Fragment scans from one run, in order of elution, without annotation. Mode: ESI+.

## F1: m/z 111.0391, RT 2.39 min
20-100%: m/z 99.014; 97.029; 106.015; 96.008; 111.043
5-20%: m/z 107.929

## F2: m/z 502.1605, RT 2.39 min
20-100%: m/z 502.157; 297.012; 246.183; 347.108; 305.128; 208.073; 273.074; 283.155; 223.111; 164.062

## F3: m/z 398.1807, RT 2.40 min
20-100%: m/z 167.069; 301.098; 313.107; 149.060; 167.098; 237.132; 363.152; 140.069; 151.042; 346.131

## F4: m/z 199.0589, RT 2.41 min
20-100%: m/z 199.062; 180.065; 118.942; 156.075; 182.092; 153.049; 95.051; 135.080; 123.046; 181.087

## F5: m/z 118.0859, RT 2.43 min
20-100%: m/z 118.086
5-20%: m/z 87.935

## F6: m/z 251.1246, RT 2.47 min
20-100%: m/z 251.128
5-20%: m/z 235.153; 151.098; 241.122; 233.142; 123.061; 232.175; 235.055; 197.118

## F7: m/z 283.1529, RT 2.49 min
20-100%: m/z 283.154; 88.923; 265.148; 183.025; 149.060; 163.106; 225.042; 95.085; 249.146; 218.057

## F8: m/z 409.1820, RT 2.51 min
20-100%: m/z 409.181; 322.062; 137.055; 385.163; 124.041; 278.160; 390.165; 137.023; 147.042; 294.086

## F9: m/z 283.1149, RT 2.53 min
20-100%: m/z 283.113; 243.055; 96.082; 261.077; 278.050; 206.127; 161.983; 208.118; 145.058; 178.992

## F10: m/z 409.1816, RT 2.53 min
20-100%: m/z 193.158; 388.228; 125.063; 278.169; 355.063; 149.026; 369.123; 345.136; 167.080; 247.098

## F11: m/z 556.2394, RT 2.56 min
20-100%: m/z 347.147; 348.153; 181.086; 207.070; 283.175; 261.109; 175.077; 283.148; 315.129; 181.046

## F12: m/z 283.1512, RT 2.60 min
20-100%: m/z 283.152; 251.080; 281.143; 170.069; 227.074; 200.253; 277.079; 242.080; 219.182
5-20%: m/z 260.093

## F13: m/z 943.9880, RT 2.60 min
20-100%: m/z 943.989; 825.171; 605.180; 395.140; 441.539; 139.040; 90.055; 460.899; 496.293; 416.053

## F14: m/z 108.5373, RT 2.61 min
20-100%: m/z 98.512; 99.530; 87.006

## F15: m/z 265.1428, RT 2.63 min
20-100%: m/z 265.140; 101.061; 231.138; 213.129; 175.098; 218.124; 173.094; 149.099; 242.061; 115.084

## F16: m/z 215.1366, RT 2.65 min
20-100%: m/z 172.133; 154.123; 97.104; 215.139; 155.109; 144.174; 141.090; 197.131; 198.112; 125.096

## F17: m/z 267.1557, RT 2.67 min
20-100%: m/z 267.158; 216.925; 157.099; 113.065; 239.138; 239.163; 191.130; 232.281; 131.087; 133.969

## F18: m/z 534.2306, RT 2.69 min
20-100%: m/z 271.095; 285.112; 315.116; 266.144; 179.073; 265.091; 309.113; 481.189; 294.127; 137.058

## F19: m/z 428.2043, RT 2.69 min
20-100%: m/z 184.073; 396.200; 88.050; 428.206; 317.002; 108.051; 337.099; 409.212; 333.078; 359.113

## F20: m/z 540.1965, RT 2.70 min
20-100%: m/z 168.081; 477.237; 245.077; 369.114; 540.196; 373.110; 343.095; 193.083; 287.129; 268.159

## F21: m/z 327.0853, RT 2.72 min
20-100%: m/z 327.082; 175.037; 281.031; 175.093; 292.194; 309.069; 325.159; 102.067; 311.989; 107.082

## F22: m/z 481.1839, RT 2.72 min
20-100%: m/z 137.061; 133.047; 313.096; 238.097; 86.034; 315.127; 132.102; 259.134; 112.046; 461.283

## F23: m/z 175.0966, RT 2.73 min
20-100%: m/z 175.094; 157.085; 111.082; 148.078; 91.056; 149.988; 159.096; 147.040; 134.955
5-20%: m/z 158.088

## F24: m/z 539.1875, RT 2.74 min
20-100%: m/z 539.189; 181.049; 219.103; 414.105; 498.493; 310.138; 301.133; 309.127; 175.038; 507.511

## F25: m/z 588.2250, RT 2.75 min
20-100%: m/z 181.050; 199.058; 207.104; 182.055; 184.034; 183.057; 482.175; 194.054; 373.148; 189.082

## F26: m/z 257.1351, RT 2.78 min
20-100%: m/z 257.134; 95.087; 239.148; 133.065; 105.030; 221.119; 134.092; 164.074; 107.086; 158.978

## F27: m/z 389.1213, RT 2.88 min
20-100%: m/z 389.119; 329.136; 149.021; 225.039; 329.107; 307.134; 176.799; 373.133; 369.104; 229.086

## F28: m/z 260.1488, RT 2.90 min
20-100%: m/z 209.158; 161.100; 260.146; 227.167; 244.116; 165.130; 125.063; 225.108; 139.050; 243.163

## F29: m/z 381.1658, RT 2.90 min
20-100%: m/z 381.166; 131.051; 154.872; 327.130; 195.096; 161.066; 379.195; 143.082; 214.097; 364.158

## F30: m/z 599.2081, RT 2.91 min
20-100%: m/z 249.114; 599.204; 167.074; 527.759; 332.204; 437.056; 284.310; 234.068; 387.186; 249.148

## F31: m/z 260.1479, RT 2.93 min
20-100%: m/z 243.128; 183.099; 207.102; 153.091; 127.110; 191.143; 225.151; 113.094; 126.014; 206.133

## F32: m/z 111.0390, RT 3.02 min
20-100%: m/z 93.034; 91.022; 102.031

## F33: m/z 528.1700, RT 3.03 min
20-100%: m/z 181.050; 163.073; 326.092; 190.122; 343.096; 267.156; 99.069; 396.212; 151.040; 137.059

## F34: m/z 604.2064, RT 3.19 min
20-100%: m/z 415.167; 604.208; 263.082; 217.086; 227.061; 185.053; 363.053; 370.186; 225.108; 317.125

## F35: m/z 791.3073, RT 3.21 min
20-100%: m/z 603.204; 604.206
5-20%: m/z 605.204; 441.159; 666.836; 224.000; 600.279; 774.308; 377.165; 421.174

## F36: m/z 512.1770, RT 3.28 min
20-100%: m/z 181.052; 269.132; 155.078; 509.268; 173.094; 140.074; 267.158; 250.053; 263.062; 124.039

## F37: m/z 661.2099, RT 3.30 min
20-100%: m/z 181.051; 527.247; 304.097; 351.164; 279.896; 385.116; 267.157; 276.101; 558.189; 199.065

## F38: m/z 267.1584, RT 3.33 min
20-100%: m/z 191.116; 265.023; 111.095; 168.099; 208.115; 258.073; 97.030; 249.150; 250.160; 83.088

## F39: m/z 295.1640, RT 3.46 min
20-100%: m/z 295.163; 121.040; 277.157; 259.153; 241.143; 278.156; 135.126; 139.112; 185.050; 203.128

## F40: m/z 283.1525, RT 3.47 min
20-100%: m/z 283.150; 265.140; 183.127; 138.100; 223.136; 238.223; 220.208; 221.126; 226.033; 265.094

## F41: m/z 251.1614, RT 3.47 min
20-100%: m/z 251.159; 193.081; 217.159; 237.889; 233.075; 210.956; 136.082; 164.163; 215.122; 139.999

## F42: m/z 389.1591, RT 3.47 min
20-100%: m/z 167.073; 168.081; 341.134; 279.102; 167.108; 145.082; 181.118; 99.043; 167.034; 371.173

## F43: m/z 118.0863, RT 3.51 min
20-100%: m/z 118.087
5-20%: m/z 100.023

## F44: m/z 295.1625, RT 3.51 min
20-100%: m/z 295.166; 277.153; 125.098; 215.175; 115.043; 293.126; 149.125; 266.248
5-20%: m/z 99.043; 144.088

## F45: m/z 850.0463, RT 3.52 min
20-100%: m/z 807.990; 357.134; 384.146; 248.986; 245.934; 536.080; 364.122; 315.115; 219.059; 425.161

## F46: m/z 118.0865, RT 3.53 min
20-100%: m/z 118.086
5-20%: m/z 117.961; 116.964; 117.087
0-5%: m/z 118.136

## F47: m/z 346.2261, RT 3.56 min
20-100%: m/z 107.086; 293.218; 90.980; 156.136; 313.050; 175.114; 327.115; 223.152; 111.080; 199.115

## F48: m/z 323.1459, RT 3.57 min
20-100%: m/z 323.145
5-20%: m/z 177.156; 301.085; 288.198; 299.098; 149.108; 251.170; 209.083; 83.049; 147.083

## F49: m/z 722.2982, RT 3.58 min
20-100%: m/z 181.049; 343.103; 313.144; 331.154; 255.102; 325.092
5-20%: m/z 673.252; 674.249; 675.253; 200.067

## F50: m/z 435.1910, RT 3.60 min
20-100%: m/z 435.194; 107.048; 121.039; 258.044
5-20%: m/z 217.133; 221.076; 285.212; 364.702; 416.134; 298.109

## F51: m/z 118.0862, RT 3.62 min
20-100%: m/z 118.086
0-5%: m/z 116.560

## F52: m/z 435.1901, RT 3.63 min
20-100%: m/z 121.039; 435.189; 402.110; 133.065; 407.144; 417.207; 181.086; 263.120; 382.138; 421.235

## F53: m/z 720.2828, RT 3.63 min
20-100%: m/z 181.050; 344.110; 192.906; 272.095; 262.096; 226.096; 218.071; 243.072; 182.049; 245.159

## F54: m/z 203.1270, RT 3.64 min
20-100%: m/z 203.125; 139.110; 187.126; 125.063; 121.100; 107.084; 141.090; 155.050; 169.121; 191.003

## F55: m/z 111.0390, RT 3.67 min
20-100%: m/z 88.024; 97.027; 99.016; 79.016; 89.025; 105.014; 96.010
5-20%: m/z 100.130

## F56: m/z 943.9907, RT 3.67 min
20-100%: m/z 943.984; 471.117; 165.054; 443.136; 751.603; 297.104; 345.118; 155.070; 412.270; 612.306

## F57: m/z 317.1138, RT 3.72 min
20-100%: m/z 107.051; 317.114; 281.131; 299.147; 265.166; 195.105; 149.082; 149.057; 185.042; 231.020

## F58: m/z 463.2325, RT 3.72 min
20-100%: m/z 283.166; 284.169; 215.076; 411.205; 461.264; 161.091; 189.123; 296.183; 184.073; 350.192

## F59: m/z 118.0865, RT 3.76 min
20-100%: m/z 118.086
5-20%: m/z 118.037; 116.965; 118.517
0-5%: m/z 118.234

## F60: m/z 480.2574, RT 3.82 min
20-100%: m/z 283.166; 107.050; 221.133; 133.088; 480.253; 189.128; 102.065; 177.087; 233.078; 127.039

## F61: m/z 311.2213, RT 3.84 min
20-100%: m/z 155.104; 229.083; 169.116; 253.134; 124.086; 194.159; 215.145; 99.082; 187.100; 211.163

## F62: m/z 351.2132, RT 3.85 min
20-100%: m/z 351.211; 349.197
5-20%: m/z 335.179; 333.256; 208.133; 133.102; 147.120; 151.108; 160.118; 135.075

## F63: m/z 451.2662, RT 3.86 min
20-100%: m/z 451.268; 80.055; 231.137; 155.112; 431.230; 231.028; 293.262; 416.162; 191.143; 378.103

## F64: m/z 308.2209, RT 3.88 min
20-100%: m/z 308.217; 251.162; 280.115; 290.212; 137.097; 127.116; 109.061; 287.061; 179.173; 264.227

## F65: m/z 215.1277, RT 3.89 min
20-100%: m/z 92.064; 107.088; 133.102; 151.115; 154.190; 109.098; 123.072; 170.118; 91.053; 169.124

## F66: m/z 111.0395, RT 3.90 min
20-100%: m/z 99.016; 88.023; 88.002
5-20%: m/z 100.027

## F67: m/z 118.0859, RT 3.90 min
20-100%: m/z 118.088; 108.011

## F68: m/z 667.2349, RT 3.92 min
20-100%: m/z 667.235; 665.323; 193.080; 209.080; 347.200; 371.173; 161.129; 457.087; 335.204; 307.131

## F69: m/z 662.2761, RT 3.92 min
20-100%: m/z 209.079; 150.074; 182.050; 183.068; 155.090; 372.108; 137.062; 168.089; 124.943; 279.085

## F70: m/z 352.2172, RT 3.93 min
20-100%: m/z 352.218; 272.112; 111.080; 223.132; 149.113; 337.140; 229.044; 253.143; 113.061; 308.959

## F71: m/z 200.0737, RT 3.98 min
20-100%: m/z 91.056; 200.077; 182.963; 97.071; 155.016; 167.108; 183.150; 181.129; 177.983; 122.095

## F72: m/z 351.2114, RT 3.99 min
20-100%: m/z 351.214; 93.072; 349.201; 263.156; 349.430; 133.102; 259.083; 116.063; 329.147; 103.072

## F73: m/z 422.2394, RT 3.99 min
20-100%: m/z 245.134; 231.122; 217.109; 387.208; 213.109; 369.223; 388.204; 411.137; 97.067; 385.218

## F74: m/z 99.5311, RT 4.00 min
20-100%: m/z 88.021; 97.027; 83.049

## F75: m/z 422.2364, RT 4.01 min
20-100%: m/z 387.206; 227.125; 227.150; 245.136; 295.035; 389.294; 213.107; 420.713; 269.162; 181.086

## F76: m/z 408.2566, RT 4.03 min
20-100%: m/z 373.223; 374.219; 168.808; 245.135; 375.217; 113.058; 249.092; 355.215; 388.847; 164.082

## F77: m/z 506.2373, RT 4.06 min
20-100%: m/z 309.148; 255.098; 310.147; 161.057; 455.282; 91.992; 236.077; 479.280; 126.119; 201.075

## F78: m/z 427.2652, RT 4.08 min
20-100%: m/z 427.267; 123.138; 239.132; 357.976
5-20%: m/z 318.220; 381.108; 183.108; 293.081; 237.046; 377.239

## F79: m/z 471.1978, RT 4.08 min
20-100%: m/z 469.163; 309.150; 171.112; 185.093; 202.083; 210.119; 252.135; 262.141; 184.110; 392.205

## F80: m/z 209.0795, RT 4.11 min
20-100%: m/z 192.120; 175.161; 153.057; 191.088; 119.087; 148.054; 193.108; 93.036; 91.054; 173.134

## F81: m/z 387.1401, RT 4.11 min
20-100%: m/z 179.106; 385.217; 85.041; 361.929; 333.213; 81.074; 247.163; 371.204; 246.164; 202.060

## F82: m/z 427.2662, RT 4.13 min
20-100%: m/z 427.262; 109.064; 284.182; 324.135; 107.087; 133.111; 140.147; 167.142; 140.064; 264.124

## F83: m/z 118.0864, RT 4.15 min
20-100%: m/z 118.087
5-20%: m/z 98.952

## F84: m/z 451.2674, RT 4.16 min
20-100%: m/z 451.265; 209.084; 331.158; 416.227; 132.955; 139.050; 305.173; 435.226; 449.317; 406.334

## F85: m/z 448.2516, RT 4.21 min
20-100%: m/z 227.131; 393.261; 413.218; 414.216; 125.103; 123.082; 393.232; 225.111; 262.149; 251.092

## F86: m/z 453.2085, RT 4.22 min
20-100%: m/z 453.206; 451.272
5-20%: m/z 325.166; 299.122; 123.079; 140.067; 451.220; 335.181; 341.189; 203.144

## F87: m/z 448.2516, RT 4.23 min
20-100%: m/z 413.218; 227.127; 93.068; 123.078; 243.120; 350.810; 245.138; 360.127; 413.800; 228.158

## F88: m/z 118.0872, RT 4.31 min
20-100%: m/z 118.086
5-20%: m/z 100.960

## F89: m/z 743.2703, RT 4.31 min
20-100%: m/z 167.072; 355.122; 323.081; 285.118; 341.141; 163.073; 415.364; 268.126; 177.167; 233.145

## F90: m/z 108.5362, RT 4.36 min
20-100%: m/z 96.012; 90.948; 87.003; 87.059

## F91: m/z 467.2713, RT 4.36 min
20-100%: m/z 467.265; 449.250; 465.209; 447.263; 155.075; 441.159; 135.082; 447.234; 227.123; 465.256

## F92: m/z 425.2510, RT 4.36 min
20-100%: m/z 375.252; 193.089; 209.115; 230.177; 333.209; 165.130; 409.253; 220.140; 392.219; 239.126

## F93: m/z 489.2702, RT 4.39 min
20-100%: m/z 227.131; 333.169; 91.052; 161.101; 99.077; 109.105; 487.149; 93.074; 99.043; 471.259

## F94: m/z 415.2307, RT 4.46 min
20-100%: m/z 415.230; 227.125; 125.096; 127.112; 181.050; 397.227; 279.201; 399.129; 205.129; 155.112

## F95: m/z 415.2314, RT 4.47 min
20-100%: m/z 415.227; 227.132; 379.245; 93.072; 151.042; 207.170; 156.107; 221.154; 365.238; 381.227

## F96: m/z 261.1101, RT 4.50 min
20-100%: m/z 261.113; 239.107; 163.151; 119.083; 224.899; 111.045; 229.179; 120.089; 207.136; 149.133

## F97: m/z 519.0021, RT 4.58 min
20-100%: m/z 463.407; 140.069; 319.164; 227.188; 237.187; 377.129; 484.254; 151.110; 299.112; 419.263

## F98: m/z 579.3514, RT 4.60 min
20-100%: m/z 577.329; 279.173; 577.459; 522.316; 559.331; 351.232; 261.119; 351.104; 133.088; 245.145

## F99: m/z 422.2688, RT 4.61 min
20-100%: m/z 109.105; 141.087; 387.240; 243.120; 259.147; 387.148; 226.144; 344.933; 420.203; 343.079

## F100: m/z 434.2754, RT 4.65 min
20-100%: m/z 434.276; 128.954; 173.121; 109.101; 415.262; 222.070; 232.093; 153.094; 179.104; 417.384

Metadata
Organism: Homo sapiens
Mass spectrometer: maXis
This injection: clinical group: healthy; treatment: personal products resumed; time: week 9; material: skin swab, Foot; method: C18 positive ESI, maXis Q-TOF
Data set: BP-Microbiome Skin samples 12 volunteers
